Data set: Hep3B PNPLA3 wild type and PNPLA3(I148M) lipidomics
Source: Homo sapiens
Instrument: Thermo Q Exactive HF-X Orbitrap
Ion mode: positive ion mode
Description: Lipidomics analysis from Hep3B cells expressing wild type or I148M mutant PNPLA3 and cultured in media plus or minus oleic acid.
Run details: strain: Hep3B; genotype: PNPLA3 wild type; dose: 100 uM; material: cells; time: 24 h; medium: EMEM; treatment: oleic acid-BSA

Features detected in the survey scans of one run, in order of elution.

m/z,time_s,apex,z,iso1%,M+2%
701.582,1291,1.0e6,-,-,-
239.715,1292,2.4e6,-,-,-
960.030,1292,2.2e6,-,-,-
941.855,1292,2.0e6,1,82,-
1691.467,1292,1.9e6,-,-,-
239.722,1292,1.7e6,-,-,-
239.966,1292,1.6e6,-,-,-
1659.495,1293,7.2e6,1,103,72
1878.668,1293,3.1e6,1,114,81
208.298,1293,1.7e6,-,-,-
482.405,1293,1.7e6,-,-,-
968.881,1293,1.5e6,-,-,-
239.973,1293,1.4e6,-,-,-
208.186,1293,1.0e6,-,-,-
537.535,1293,7.3e5,-,-,-
214.451,1294,3.3e6,-,-,-
932.331,1294,1.6e6,-,-,-
233.462,1294,1.5e6,-,-,-
703.654,1294,1.3e6,-,-,-
688.632,1294,1.1e6,-,-,-
953.793,1295,6.2e6,1,61,24
973.892,1295,4.1e6,-,-,-
974.909,1295,4.0e6,1,80,-
1853.656,1295,3.3e6,1,80,-
942.264,1295,2.1e6,-,-,-
233.211,1295,1.9e6,-,-,-
233.218,1295,1.7e6,-,-,-
205.407,1295,1.5e6,-,-,-
925.580,1296,2.0e6,-,-,-
600.468,1296,1.2e6,-,-,-
302.789,1296,1.2e6,-,-,-
956.864,1297,3.7e6,-,-,-
1826.633,1297,2.4e6,1,130,84
202.517,1297,1.2e6,-,-,-
352.246,1297,9.6e5,-,-,-
665.655,1297,4.2e6,-,-,-
989.847,1297,1.2e6,1,90,-
914.885,1298,3.7e6,-,-,-
898.917,1298,3.7e6,-,-,-
899.906,1298,2.2e6,-,-,-
1800.625,1298,1.7e6,1,160,-
226.714,1298,1.2e6,-,-,-
226.708,1298,1.2e6,-,-,-
384.326,1298,1.1e6,-,-,-
688.520,1298,8.8e5,-,-,-
644.493,1298,8.3e5,-,-,-
628.499,1298,7.5e5,-,-,-
927.777,1299,5.7e6,1,57,29
699.603,1299,3.0e6,-,-,-
949.897,1299,2.9e6,-,-,-
639.582,1299,8.9e5,-,-,-
290.269,1299,7.7e5,-,-,-
512.300,1299,6.9e5,-,-,-
931.850,1299,6.4e5,-,-,-
1036.926,1300,7.3e6,1,66,33
937.864,1300,4.0e6,-,-,-
888.531,1300,1.5e6,-,-,-
922.873,1301,4.1e6,-,-,-
551.503,1301,3.4e6,1,42,-
902.765,1301,2.8e6,-,-,-
526.431,1301,1.7e6,-,-,-
658.510,1301,1.4e6,-,-,-
1022.909,1301,1.1e6,-,-,-
732.548,1301,7.6e5,-,-,-
1338.273,1302,4.8e6,-,-,-
383.367,1302,3.2e6,-,-,-
758.680,1302,2.9e6,-,-,-
1532.436,1302,2.4e6,-,-,-
759.673,1302,2.3e6,-,-,-
663.608,1302,2.1e6,-,-,-
1316.298,1303,3.1e6,-,-,-
680.634,1303,2.8e6,-,-,-
1331.226,1303,2.5e6,1,116,-
1318.305,1303,1.7e6,-,-,-
1301.266,1303,1.5e6,-,-,-
674.671,1304,4.9e6,-,-,-
1352.293,1304,1.2e6,1,118,-
1027.911,1304,1.1e6,-,-,-
745.657,1305,8.0e6,1,53,-
229.195,1305,7.5e6,1,15,-
1309.252,1305,6.2e6,1,94,62
217.195,1305,5.2e6,1,15,29
261.258,1305,4.0e6,-,-,-
651.607,1305,3.8e6,1,48,-
285.257,1305,3.5e6,-,-,-
299.273,1305,3.4e6,-,-,-
214.453,1305,3.0e6,-,-,-
327.304,1305,2.4e6,-,-,-
219.760,1305,1.8e6,-,-,-
737.696,1305,1.6e6,1,48,-
219.872,1305,1.6e6,-,-,-
202.167,1305,1.5e6,-,-,-
231.211,1305,1.4e6,-,-,-
760.673,1305,1.4e6,-,-,-
271.242,1305,1.3e6,-,-,-
743.641,1305,1.0e6,-,-,-
663.640,1305,7.9e5,-,-,-
273.258,1306,8.0e6,1,20,-
233.226,1306,7.2e6,1,15,-
219.211,1306,6.3e6,1,18,-
367.286,1306,6.1e6,-,-,-
371.434,1306,5.9e6,-,-,-
201.164,1306,5.3e6,-,-,-
313.289,1306,4.6e6,-,-,-
245.226,1306,3.2e6,-,-,-
205.195,1306,2.9e6,-,-,-
221.226,1306,2.4e6,-,-,-
255.210,1306,2.1e6,-,-,-
207.211,1306,2.1e6,-,-,-
386.378,1306,1.9e6,-,-,-
1305.341,1306,1.9e6,-,-,-
368.280,1306,1.5e6,-,-,-
219.649,1306,1.4e6,-,-,-
249.257,1306,1.3e6,-,-,-
329.803,1306,1.3e6,-,-,-
218.984,1306,1.3e6,-,-,-
241.195,1306,1.2e6,-,-,-
219.767,1306,1.1e6,-,-,-
302.794,1306,9.8e5,-,-,-
394.353,1306,9.5e5,-,-,-
218.978,1306,3.3e6,-,-,-
1320.053,1306,2.5e6,-,-,-
219.089,1306,2.3e6,-,-,-
218.866,1306,1.9e6,-,-,-
1060.925,1306,1.2e6,-,-,-
219.096,1306,1.1e6,-,-,-
330.063,1306,9.7e5,-,-,-
330.053,1306,8.9e5,-,-,-
565.566,1306,8.8e5,-,-,-
235.242,1307,2.3e6,-,-,-
724.660,1307,1.2e6,-,-,-
1005.857,1307,1.0e6,-,-,-
1345.250,1308,6.6e6,1,114,76
1324.182,1308,4.4e6,1,96,-
673.589,1308,3.0e6,1,59,-
496.421,1308,8.8e5,-,-,-
689.563,1308,8.3e5,-,-,-
694.649,1309,7.5e6,1,63,17
998.910,1309,3.6e6,1,76,-
680.480,1309,1.6e6,-,-,-
391.284,1309,1.4e6,-,-,-
723.511,1309,1.4e6,-,-,-
890.852,1309,1.2e6,1,50,-
681.483,1309,1.1e6,-,-,-
996.897,1309,1.1e6,-,-,-
951.836,1309,1.0e6,-,-,-
273.185,1309,1.0e6,-,-,-
1028.917,1309,7.9e5,-,-,-
1300.262,1310,5.3e6,1,85,40
663.453,1310,4.2e6,1,53,-
1333.249,1310,3.9e6,1,117,63
1277.197,1310,2.4e6,-,-,-
1958.836,1310,2.1e6,-,-,-
739.704,1310,1.0e6,-,-,-
925.819,1310,8.9e5,-,-,-
878.813,1310,7.7e5,-,-,-
725.611,1310,7.0e5,-,-,-
739.574,1310,6.4e5,-,-,-
371.315,1310,6.2e5,-,-,-
1037.929,1311,5.3e6,-,-,-
1925.859,1311,2.0e6,-,-,-
369.481,1311,1.1e6,-,-,-
672.526,1311,5.4e5,-,-,-
1897.744,1312,5.2e6,1,77,26
301.289,1312,4.7e6,1,22,-
210.306,1312,2.3e6,-,-,-
1033.968,1312,2.0e6,1,73,-
210.418,1312,1.6e6,-,-,-
993.936,1312,1.6e6,1,86,-
210.195,1312,1.6e6,-,-,-
1937.778,1312,1.5e6,1,85,-
665.624,1312,1.1e6,-,-,-
1312.188,1312,1.1e6,1,102,-
210.424,1312,8.1e5,-,-,-
591.571,1312,7.6e5,-,-,-
285.242,1312,7.3e5,-,-,-
698.645,1312,6.1e5,-,-,-
509.475,1312,5.7e5,-,-,-
682.654,1313,7.9e6,1,42,13
1272.154,1313,3.6e6,1,81,43
1034.910,1313,3.3e6,1,84,-
1290.209,1313,2.9e6,1,99,52
864.838,1313,2.0e6,1,61,-
730.660,1313,1.6e6,-,-,-
1996.851,1313,1.1e6,-,-,-
218.211,1313,6.5e5,-,-,-
1036.926,1314,7.9e6,-,-,-
751.636,1314,3.5e6,1,51,-
1411.298,1314,1.9e6,1,108,66
1008.896,1314,1.5e6,-,-,-
1024.927,1314,8.0e5,-,-,-
615.488,1314,6.8e5,-,-,-
231.093,1314,6.6e5,-,-,-
313.321,1314,2.0e6,-,-,-
570.458,1314,1.9e6,1,42,-
214.454,1314,1.4e6,-,-,-
659.599,1314,1.3e6,-,-,-
1613.505,1314,1.3e6,-,-,-
540.447,1314,1.1e6,-,-,-
701.582,1314,7.5e5,-,-,-
